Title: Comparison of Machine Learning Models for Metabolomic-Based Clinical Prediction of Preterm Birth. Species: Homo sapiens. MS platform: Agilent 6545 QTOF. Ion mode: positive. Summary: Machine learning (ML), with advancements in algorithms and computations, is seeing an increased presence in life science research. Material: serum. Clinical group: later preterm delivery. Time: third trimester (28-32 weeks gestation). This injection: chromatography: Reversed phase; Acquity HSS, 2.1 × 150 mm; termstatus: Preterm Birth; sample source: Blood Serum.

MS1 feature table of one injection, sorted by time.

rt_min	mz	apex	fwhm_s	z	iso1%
1.66	204.123	2.6e3	6	-	-
1.66	241.067	7.4e2	9	-	-
1.66	141.070	5.7e2	15	-	-
1.67	222.110	6.2e2	6	-	-
1.67	150.052	2.1e3	11	-	-
1.68	146.117	9.4e2	6	-	-
1.69	88.075	1.9e3	5	-	-
1.70	185.078	2.4e3	6	-	-
1.70	162.036	1.7e3	6	-	-
1.70	98.025	1.1e3	4	-	-
1.70	175.059	2.5e3	6	1	13
1.70	165.063	9.6e2	5	-	-
1.71	171.062	4.3e3	5	1	8
1.71	237.034	1.3e3	7	-	-
1.72	217.097	8.2e2	26	-	-
1.72	96.044	6.8e2	5	-	-
1.72	168.063	3.7e3	6	-	-
1.72	323.063	7.2e2	6	-	-
1.73	152.069	2.6e3	15	-	-
1.74	203.139	9.6e2	7	-	-
1.75	216.123	1.5e3	7	-	-
1.75	184.059	8.8e2	8	-	-
1.75	314.119	5.9e2	6	-	-
1.75	212.089	1.5e3	6	-	-
1.75	258.115	7.4e2	8	-	-
1.75	170.078	7.1e2	15	-	-
1.75	179.079	5.6e2	9	-	-
1.76	133.051	2.8e3	5	-	-
1.76	275.109	1.0e3	10	-	-
1.76	261.093	7.7e2	7	-	-
1.76	97.065	6.5e2	7	-	-
1.76	219.053	1.7e3	4	-	-
1.76	87.028	9.2e2	5	-	-
1.76	238.104	9.2e2	6	-	-
1.77	107.541	1.1e3	5	-	-
1.77	320.025	8.9e2	6	-	-
1.77	221.059	7.3e2	6	-	-
1.77	277.095	7.1e2	4	-	-
1.77	226.960	5.8e2	7	-	-
1.78	210.988	1.3e3	7	-	-
1.78	275.047	3.9e3	4	-	-
1.78	166.017	3.1e3	5	-	-
1.78	193.997	2.7e3	56	-	-
1.78	141.049	1.6e3	5	-	-
1.78	115.075	1.4e3	6	-	-
1.78	351.095	9.0e2	4	-	-
1.78	132.043	8.1e2	6	-	-
1.78	288.074	7.0e2	4	-	-
1.78	241.026	6.8e2	6	-	-
1.78	233.059	6.7e2	4	-	-
1.78	230.033	6.3e2	5	-	-
1.78	411.030	6.0e2	3	-	-
1.78	130.047	5.9e2	4	-	-
1.79	395.059	4.3e3	3	1	11
1.79	361.077	3.0e3	5	-	-
1.79	69.033	1.7e3	6	-	-
1.79	190.045	1.7e3	8	-	-
1.79	217.038	1.3e3	5	-	-
1.79	327.095	1.1e3	6	-	-
1.79	373.076	1.0e3	3	-	-
1.79	343.033	9.6e2	4	-	-
1.79	521.087	9.2e2	4	-	-
1.79	401.075	7.9e2	4	-	-
1.79	89.059	7.7e2	7	-	-
1.79	250.012	7.6e2	6	-	-
1.79	463.045	6.5e2	3	-	-
1.79	126.530	6.3e2	4	-	-
1.79	229.038	5.7e2	2	-	-
1.79	247.048	4.3e3	4	1	9
1.79	184.027	3.0e3	5	-	-
1.79	293.053	1.8e3	4	-	-
1.79	299.107	1.8e3	5	-	-
1.79	303.035	1.5e3	9	-	-
1.79	143.001	1.2e3	6	-	-
1.79	190.107	1.2e3	5	-	-
1.79	339.094	1.1e3	4	-	-
1.79	281.054	1.1e3	5	-	-
1.79	343.171	1.0e3	10	-	-
1.79	337.016	9.7e2	5	-	-
1.79	168.122	9.3e2	7	-	-
1.79	225.054	8.8e2	5	-	-
1.79	354.007	7.7e2	3	-	-
1.79	262.013	7.3e2	4	-	-
1.79	205.996	6.8e2	5	-	-
1.79	480.035	6.5e2	4	-	-
1.79	253.065	6.5e2	4	-	-
1.80	56.964	1.5e3	6	-	-
1.80	181.989	1.3e3	6	-	-
1.80	69.515	8.9e2	6	-	-
1.80	98.014	7.1e2	4	-	-
1.80	97.991	2.3e3	6	-	-
1.80	109.023	1.4e3	6	-	-
1.80	419.118	8.9e2	5	-	-
1.81	252.038	1.2e3	5	-	-
1.81	127.036	7.3e2	6	-	-
1.81	170.996	6.3e2	6	-	-
1.81	251.020	6.2e2	8	-	-
1.81	201.073	2.6e3	6	-	-
1.82	284.111	9.3e2	18	-	-
1.83	169.058	1.3e3	6	-	-
